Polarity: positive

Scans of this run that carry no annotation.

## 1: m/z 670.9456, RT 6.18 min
85.101: 77,
89.057: 425,
90.061: 61,
124.080: 57,
133.087: 373,
144.079: 69,
166.091: 96,
177.112: 300,
199.127: 80,
212.136: 85,
221.139: 176,
243.153: 65,
265.168: 73,
289.164: 60,
659.959: 102,
662.434: 158,
662.936: 108,
663.443: 91,
668.464: 200,
668.971: 283,
669.425: 97,
670.947: 1000

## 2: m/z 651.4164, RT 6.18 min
85.098: 20,
89.059: 62,
117.092: 29,
127.145: 17,
131.072: 18,
133.084: 108,
155.099: 41,
177.114: 125,
188.106: 21,
199.126: 19,
221.138: 74,
243.153: 25,
254.141: 19,
265.166: 45,
277.084: 18,
333.184: 17,
640.421: 43,
640.924: 71,
648.403: 79,
648.933: 312,
649.441: 462,
651.410: 1000

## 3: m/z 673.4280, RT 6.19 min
85.099: 33,
89.058: 52,
133.085: 82,
155.098: 21,
177.112: 111,
188.102: 31,
199.126: 28,
221.138: 82,
232.130: 20,
243.152: 21,
265.167: 52,
276.155: 17,
301.220: 37,
345.246: 17,
571.832: 20,
662.434: 84,
662.937: 94,
663.440: 22,
670.417: 62,
670.945: 350,
671.448: 299,
673.423: 1000

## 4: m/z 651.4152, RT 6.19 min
80.053: 21,
85.099: 24,
87.043: 26,
89.059: 111,
124.080: 25,
133.085: 138,
155.099: 34,
177.112: 91,
184.076: 27,
199.127: 25,
210.119: 27,
221.137: 84,
265.166: 46,
298.164: 26,
345.242: 29,
640.422: 86,
640.924: 42,
641.429: 31,
648.403: 70,
648.929: 316,
649.442: 445,
651.412: 1000

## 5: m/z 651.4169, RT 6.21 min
85.100: 23,
89.059: 75,
99.115: 32,
127.147: 27,
133.085: 139,
144.077: 32,
155.099: 26,
177.112: 130,
178.113: 18,
199.128: 20,
221.137: 30,
254.145: 19,
265.170: 19,
276.161: 19,
549.317: 18,
640.421: 72,
640.923: 62,
641.422: 18,
648.398: 72,
648.933: 348,
649.441: 321,
651.411: 1000

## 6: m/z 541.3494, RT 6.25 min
85.100: 65,
89.059: 123,
99.116: 24,
124.081: 30,
133.086: 180,
134.090: 23,
144.078: 28,
155.099: 35,
177.113: 141,
210.117: 24,
221.139: 80,
232.130: 37,
243.152: 33,
265.165: 25,
439.255: 53,
530.355: 45,
530.861: 52,
531.355: 29,
538.337: 98,
538.849: 115,
539.369: 105,
541.344: 1000

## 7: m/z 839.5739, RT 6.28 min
133.085: 16,
134.093: 7,
184.071: 5,
204.086: 5,
279.124: 6,
282.280: 6,
371.320: 8,
372.323: 5,
393.306: 13,
494.310: 5,
531.349: 6,
818.573: 5,
835.529: 6,
835.616: 36,
836.503: 9,
836.575: 10,
836.623: 22,
837.549: 39,
837.617: 11,
839.572: 1000

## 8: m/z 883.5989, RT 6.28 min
89.059: 7,
282.275: 5,
371.325: 7,
509.356: 10,
862.625: 6,
879.645: 30,
880.642: 20,
881.587: 21,
883.598: 1000

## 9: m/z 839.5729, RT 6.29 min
89.057: 10,
133.086: 10,
177.111: 6,
184.073: 11,
259.156: 7,
282.281: 5,
494.317: 6,
497.370: 7,
835.565: 9,
835.614: 33,
836.623: 14,
837.560: 22,
837.633: 7,
839.571: 1000

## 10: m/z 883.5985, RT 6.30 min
133.084: 16,
313.276: 5,
494.303: 6,
864.632: 6,
879.646: 46,
880.644: 23,
881.588: 25,
881.646: 11,
883.599: 1000

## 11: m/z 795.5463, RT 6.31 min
89.058: 6,
133.085: 6,
539.402: 5,
645.369: 6,
774.569: 5,
791.594: 54,
792.474: 5,
792.595: 28,
793.530: 32,
793.613: 5,
795.545: 1000

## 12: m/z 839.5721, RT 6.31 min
177.113: 5,
259.155: 12,
313.277: 12,
497.383: 5,
835.623: 43,
836.523: 6,
836.617: 23,
837.551: 21,
837.617: 6,
839.570: 1000

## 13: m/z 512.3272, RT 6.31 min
85.099: 51,
89.058: 212,
133.086: 150,
155.100: 38,
177.113: 117,
188.104: 45,
210.119: 70,
221.138: 46,
232.128: 49,
254.142: 39,
257.251: 30,
272.198: 54,
327.201: 72,
333.191: 33,
417.237: 57,
501.336: 39,
501.838: 49,
509.319: 183,
509.822: 79,
510.325: 34,
510.345: 31,
512.324: 1000

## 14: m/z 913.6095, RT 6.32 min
89.057: 10,
133.085: 14,
892.627: 9,
909.658: 80,
910.598: 7,
910.660: 32,
911.649: 6,
913.609: 1000

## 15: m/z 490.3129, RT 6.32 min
85.099: 36,
89.058: 198,
133.086: 127,
144.078: 36,
155.101: 48,
166.091: 41,
177.111: 89,
188.103: 59,
210.117: 48,
221.142: 55,
232.131: 31,
257.251: 28,
338.243: 30,
395.230: 86,
395.732: 40,
479.325: 37,
487.302: 181,
487.360: 757,
487.807: 181,
488.306: 81,
488.363: 283,
490.311: 1000

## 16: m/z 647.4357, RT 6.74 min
135.081: 12,
146.092: 11,
204.006: 11,
227.034: 12,
270.315: 16,
341.191: 12,
369.308: 13,
407.256: 12,
419.227: 17,
438.365: 13,
471.322: 11,
519.292: 15,
561.298: 14,
607.365: 16,
608.353: 34,
629.422: 12,
639.317: 11,
644.499: 17,
645.397: 33,
645.463: 16,
645.514: 15,
647.434: 1000

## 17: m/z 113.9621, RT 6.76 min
90.946: 515,
100.940: 331,
113.963: 1000

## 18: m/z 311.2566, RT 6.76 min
75.009: 47,
95.083: 52,
114.096: 45,
126.046: 54,
182.973: 49,
209.202: 56,
211.116: 47,
218.081: 52,
224.067: 57,
224.152: 54,
257.142: 91,
257.169: 52,
277.282: 57,
280.170: 91,
288.697: 76,
293.255: 77,
297.707: 209,
299.097: 57,
299.678: 59,
305.159: 57,
309.331: 616,
311.258: 1000

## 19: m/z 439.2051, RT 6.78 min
85.102: 25,
89.057: 85,
113.071: 28,
113.132: 26,
133.085: 120,
161.132: 27,
177.112: 77,
199.079: 37,
239.148: 556,
240.153: 93,
310.128: 33,
398.178: 97,
399.176: 26,
414.191: 53,
416.189: 1000,
417.191: 255,
418.192: 35,
421.354: 385,
422.355: 119,
423.368: 38,
434.200: 34,
437.334: 35

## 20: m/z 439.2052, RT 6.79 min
85.099: 56,
89.058: 198,
133.084: 208,
149.131: 38,
177.112: 112,
183.215: 40,
201.085: 37,
239.150: 646,
240.158: 61,
274.177: 69,
279.081: 53,
291.193: 40,
377.328: 43,
398.176: 96,
399.181: 53,
414.191: 46,
416.188: 1000,
417.193: 264,
421.354: 596,
422.356: 175,
434.198: 129,
437.306: 38

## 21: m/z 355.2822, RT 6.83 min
269.901: 5,
297.136: 6,
309.325: 10,
331.303: 8,
353.262: 7,
353.354: 192,
355.282: 1000

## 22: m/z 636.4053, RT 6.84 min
85.101: 33,
89.058: 84,
125.062: 41,
133.087: 53,
144.078: 36,
171.117: 40,
184.074: 525,
196.161: 41,
265.157: 38,
282.286: 40,
327.276: 36,
383.222: 35,
619.413: 39,
621.705: 38,
625.418: 38,
625.914: 72,
633.453: 1000,
633.880: 91,
633.931: 198,
634.453: 455,
634.557: 42,
636.407: 768

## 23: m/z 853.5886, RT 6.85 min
81.070: 16,
178.118: 16,
184.070: 27,
233.053: 13,
247.169: 12,
377.941: 15,
421.266: 12,
453.265: 16,
519.231: 12,
573.306: 16,
619.371: 14,
671.364: 13,
702.524: 13,
849.590: 23,
849.638: 26,
850.626: 28,
850.967: 12,
851.460: 15,
851.517: 15,
851.598: 22,
851.640: 16,
853.586: 1000

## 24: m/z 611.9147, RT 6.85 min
81.067: 222,
89.057: 505,
133.087: 851,
157.099: 136,
166.088: 133,
173.140: 130,
177.113: 130,
210.111: 162,
232.130: 213,
282.283: 149,
333.218: 130,
425.333: 190,
504.291: 136,
570.265: 273,
586.299: 143,
586.336: 206,
588.252: 190,
603.411: 257,
608.341: 235,
608.545: 143,
609.398: 149,
611.915: 1000

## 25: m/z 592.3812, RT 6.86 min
89.059: 25,
133.089: 33,
177.109: 55,
180.142: 21,
188.104: 28,
281.291: 24,
282.278: 17,
289.162: 18,
308.225: 19,
320.186: 21,
333.188: 22,
334.194: 26,
483.279: 36,
553.258: 19,
581.883: 42,
582.395: 26,
589.428: 406,
589.743: 17,
589.892: 84,
590.397: 241,
590.864: 17,
592.382: 1000

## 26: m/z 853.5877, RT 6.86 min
175.109: 22,
184.071: 17,
211.138: 12,
237.125: 12,
271.044: 13,
311.274: 13,
391.259: 13,
393.293: 12,
395.360: 26,
396.390: 15,
486.336: 12,
509.274: 12,
541.321: 13,
849.508: 31,
849.642: 35,
850.440: 14,
850.530: 26,
850.632: 39,
851.515: 13,
851.567: 20,
851.628: 23,
853.588: 1000

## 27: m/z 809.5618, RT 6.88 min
141.163: 12,
179.109: 8,
184.073: 51,
335.155: 10,
395.146: 10,
395.368: 15,
453.326: 8,
465.331: 9,
510.264: 8,
533.311: 8,
693.469: 8,
805.466: 8,
805.515: 12,
805.562: 12,
805.614: 21,
806.531: 12,
806.580: 9,
806.618: 16,
807.407: 14,
807.495: 21,
807.578: 12,
809.561: 1000

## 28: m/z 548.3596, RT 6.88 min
85.100: 20,
89.058: 93,
133.088: 67,
166.095: 34,
177.114: 56,
188.105: 32,
232.128: 23,
254.144: 33,
286.212: 25,
289.164: 14,
308.222: 14,
333.189: 15,
393.346: 27,
439.258: 17,
537.359: 39,
537.863: 45,
538.352: 15,
545.352: 62,
545.403: 256,
545.870: 74,
546.395: 109,
548.354: 1000

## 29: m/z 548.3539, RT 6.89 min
85.100: 15,
89.059: 37,
133.085: 61,
144.074: 14,
166.090: 42,
177.111: 38,
188.103: 18,
210.114: 16,
221.136: 25,
254.144: 18,
276.160: 21,
285.280: 15,
352.251: 15,
377.220: 15,
537.362: 81,
537.864: 48,
538.358: 18,
545.398: 264,
545.533: 13,
545.870: 73,
546.378: 113,
548.353: 1000

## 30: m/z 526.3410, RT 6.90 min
89.059: 49,
133.084: 32,
144.078: 22,
166.092: 14,
177.112: 39,
188.103: 15,
210.117: 20,
221.140: 16,
232.130: 13,
254.139: 13,
308.226: 14,
327.207: 15,
330.237: 16,
417.238: 25,
515.352: 51,
515.853: 37,
516.351: 19,
523.332: 39,
523.855: 74,
524.361: 40,
524.442: 19,
526.341: 1000
